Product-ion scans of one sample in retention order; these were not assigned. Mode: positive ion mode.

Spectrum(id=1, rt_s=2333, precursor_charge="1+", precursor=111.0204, peaks=[(55.0550, 1), (57.9356, 1), (69.0706, 5), (78.9949, 6), (78.9996, 3), (87.0045, 2), (88.0047, 49), (97.0099, 100), (106.0150, 21), (111.0205, 7)])

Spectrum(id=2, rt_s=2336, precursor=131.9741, peaks=[(62.9298, 66), (86.0970, 81), (88.0047, 40), (89.0023, 28), (90.9039, 22), (97.0099, 100), (98.0078, 43), (106.0151, 18), (115.9643, 19), (121.9663, 84)])

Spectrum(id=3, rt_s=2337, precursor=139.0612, peaks=[(57.9357, 22), (69.0455, 52), (111.0668, 9), (112.0507, 5), (115.9641, 28), (116.9720, 100), (121.0399, 4), (121.0506, 4), (133.9744, 4), (139.0612, 64)])

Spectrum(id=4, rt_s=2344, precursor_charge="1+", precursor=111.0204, peaks=[(55.0551, 2), (57.9357, 1), (69.0706, 4), (78.9949, 6), (78.9994, 1), (87.0045, 2), (88.0047, 51), (97.0098, 100), (106.0150, 19), (111.0208, 7)])

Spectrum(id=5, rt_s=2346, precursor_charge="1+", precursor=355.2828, peaks=[(57.0708, 10), (67.0550, 12), (69.0707, 10), (81.0705, 21), (92.0108, 13), (95.0860, 19), (109.1016, 10), (263.2368, 15), (324.3251, 16), (355.2811, 100)])

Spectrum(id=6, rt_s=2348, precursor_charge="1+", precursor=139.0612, peaks=[(57.9357, 22), (69.0455, 54), (98.9616, 3), (111.0666, 8), (112.0508, 4), (115.9642, 26), (116.9720, 100), (121.1012, 3), (133.9744, 4), (139.0612, 57)])

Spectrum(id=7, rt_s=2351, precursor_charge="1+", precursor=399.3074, peaks=[(57.0706, 6), (79.9146, 5), (92.0102, 6), (96.9920, 5), (277.8982, 5), (296.1504, 5), (296.2938, 70), (310.2829, 6), (333.1153, 5), (399.3073, 100)])

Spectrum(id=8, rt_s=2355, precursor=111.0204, peaks=[(57.9356, 2), (69.0706, 4), (78.9949, 4), (78.9997, 2), (87.0045, 3), (88.0047, 47), (97.0098, 100), (106.0151, 16), (111.0207, 6)])

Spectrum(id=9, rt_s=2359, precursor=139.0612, peaks=[(57.9356, 25), (69.0455, 55), (97.0652, 3), (98.9617, 3), (111.0667, 10), (112.0509, 3), (115.9642, 28), (116.9720, 100), (121.0506, 3), (139.0612, 70)])

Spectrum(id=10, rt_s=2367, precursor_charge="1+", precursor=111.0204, peaks=[(55.0552, 1), (69.0706, 3), (78.9949, 5), (78.9996, 2), (87.0045, 2), (88.0047, 47), (92.0103, 1), (97.0099, 100), (106.0150, 20), (111.0209, 6)])

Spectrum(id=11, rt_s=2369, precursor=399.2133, peaks=[(57.0706, 9), (73.9363, 5), (113.1246, 6), (147.0649, 6), (219.0649, 24), (221.8560, 6), (296.2940, 100), (310.2823, 17), (399.2150, 79)])

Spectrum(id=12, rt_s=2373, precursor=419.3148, peaks=[(57.0708, 60), (65.9266, 5), (66.8897, 5), (71.0862, 90), (85.1017, 38), (92.0106, 6), (149.0231, 100), (183.9590, 5), (375.3477, 5), (395.0570, 7)])

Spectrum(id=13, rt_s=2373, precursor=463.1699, peaks=[(57.0707, 100), (58.0740, 27), (71.0862, 80), (85.1018, 64), (86.1048, 31), (149.0229, 54), (150.0264, 44), (397.1120, 34), (417.1384, 33), (435.1490, 72)])

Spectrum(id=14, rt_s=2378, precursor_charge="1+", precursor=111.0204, peaks=[(55.0551, 1), (69.0706, 6), (78.9949, 5), (78.9997, 2), (87.0045, 1), (88.0047, 59), (96.0098, 1), (97.0099, 100), (106.0151, 19), (111.0207, 6)])

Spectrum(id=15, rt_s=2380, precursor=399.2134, peaks=[(57.0707, 13), (71.0863, 13), (192.2256, 8), (259.0591, 9), (296.2942, 100), (309.2896, 8), (310.2812, 22), (395.0605, 9), (399.2142, 100)])

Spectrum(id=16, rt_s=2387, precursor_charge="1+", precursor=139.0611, peaks=[(57.9357, 21), (69.0455, 48), (75.9462, 2), (98.9616, 3), (111.0667, 7), (112.0508, 3), (115.9641, 25), (116.9720, 100), (133.9745, 3), (139.0611, 57)])

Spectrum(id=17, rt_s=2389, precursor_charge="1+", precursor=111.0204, peaks=[(55.0551, 2), (57.9356, 2), (69.0706, 5), (78.9948, 3), (78.9997, 2), (88.0047, 49), (92.0122, 2), (97.0099, 100), (106.0150, 19), (111.0208, 6)])

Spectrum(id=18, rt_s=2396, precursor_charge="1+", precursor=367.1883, peaks=[(116.9720, 72), (173.0105, 56), (174.9899, 90), (177.0056, 49), (189.0051, 100), (233.0808, 33), (303.1470, 56), (321.1566, 83), (339.1673, 83), (344.1717, 42)])

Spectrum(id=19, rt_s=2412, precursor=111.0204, peaks=[(57.9355, 1), (69.0707, 2), (78.9948, 2), (78.9997, 2), (87.0046, 1), (88.0047, 36), (97.0099, 100), (106.0150, 22), (111.0206, 2)])

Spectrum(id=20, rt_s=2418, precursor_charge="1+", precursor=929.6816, peaks=[(74.0726, 6), (92.0124, 10), (170.1759, 6), (469.3282, 86), (474.1600, 6), (483.3430, 100), (645.5993, 6), (680.9546, 11), (718.3651, 7), (723.7417, 6)])

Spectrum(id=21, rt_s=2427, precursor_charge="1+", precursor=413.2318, peaks=[(59.8871, 4), (96.8814, 5), (115.8949, 5), (133.0172, 6), (188.9829, 11), (242.0940, 16), (250.8256, 4), (301.1079, 28), (329.1705, 7), (413.2312, 100)])

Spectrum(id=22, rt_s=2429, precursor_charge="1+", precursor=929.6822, peaks=[(82.0278, 7), (92.0127, 12), (389.8068, 8), (420.9222, 7), (469.3276, 80), (483.3435, 100), (680.4515, 9), (680.9482, 13), (800.6349, 8), (886.4141, 9)])

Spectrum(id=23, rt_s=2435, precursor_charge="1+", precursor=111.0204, peaks=[(57.9357, 2), (69.0708, 2), (78.9949, 2), (78.9998, 3), (87.0045, 1), (88.0047, 48), (97.0099, 100), (106.0150, 16), (111.0206, 4)])

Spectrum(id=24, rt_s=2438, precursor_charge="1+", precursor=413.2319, peaks=[(69.0706, 7), (188.9819, 7), (191.0099, 7), (195.0284, 29), (233.0803, 94), (242.0946, 14), (289.1428, 37), (301.1070, 17), (362.0693, 7), (413.2304, 100)])

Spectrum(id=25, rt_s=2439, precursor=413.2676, peaks=[(69.0705, 12), (188.9821, 7), (195.0285, 32), (233.0802, 100), (242.0952, 12), (287.1270, 6), (289.1424, 44), (301.1083, 16), (345.2067, 6), (375.7381, 6)])

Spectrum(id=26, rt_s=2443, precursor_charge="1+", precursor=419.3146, peaks=[(57.0708, 54), (69.0709, 6), (71.0863, 100), (78.9872, 6), (85.1016, 47), (92.0100, 6), (149.0231, 97), (165.0911, 7), (170.1750, 7)])

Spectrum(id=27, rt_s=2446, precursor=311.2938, peaks=[(57.0708, 4), (92.0115, 3), (109.0648, 4), (131.9539, 3), (135.0438, 68), (161.0958, 100), (177.0541, 7), (194.2121, 3), (255.1010, 5), (267.2452, 3)])

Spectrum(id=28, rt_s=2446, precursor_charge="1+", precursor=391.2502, peaks=[(57.0707, 22), (71.0863, 29), (85.0654, 4), (88.9696, 10), (130.9796, 17), (148.9902, 91), (149.0232, 100), (167.0006, 70), (167.0338, 8), (279.1259, 4)])

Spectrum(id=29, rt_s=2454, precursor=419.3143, peaks=[(57.0708, 55), (71.0863, 100), (78.8829, 7), (85.1017, 39), (92.0129, 11), (112.0200, 5), (149.0231, 90)])

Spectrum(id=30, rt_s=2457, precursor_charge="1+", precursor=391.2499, peaks=[(57.0708, 26), (71.0863, 32), (85.1017, 5), (88.9696, 9), (130.9795, 17), (148.9902, 92), (149.0231, 100), (167.0005, 69), (167.0334, 14), (279.1251, 6)])

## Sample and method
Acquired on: Q Exactive
Method: iterative inclusion list acquisition
Material: sewage sludge
Title: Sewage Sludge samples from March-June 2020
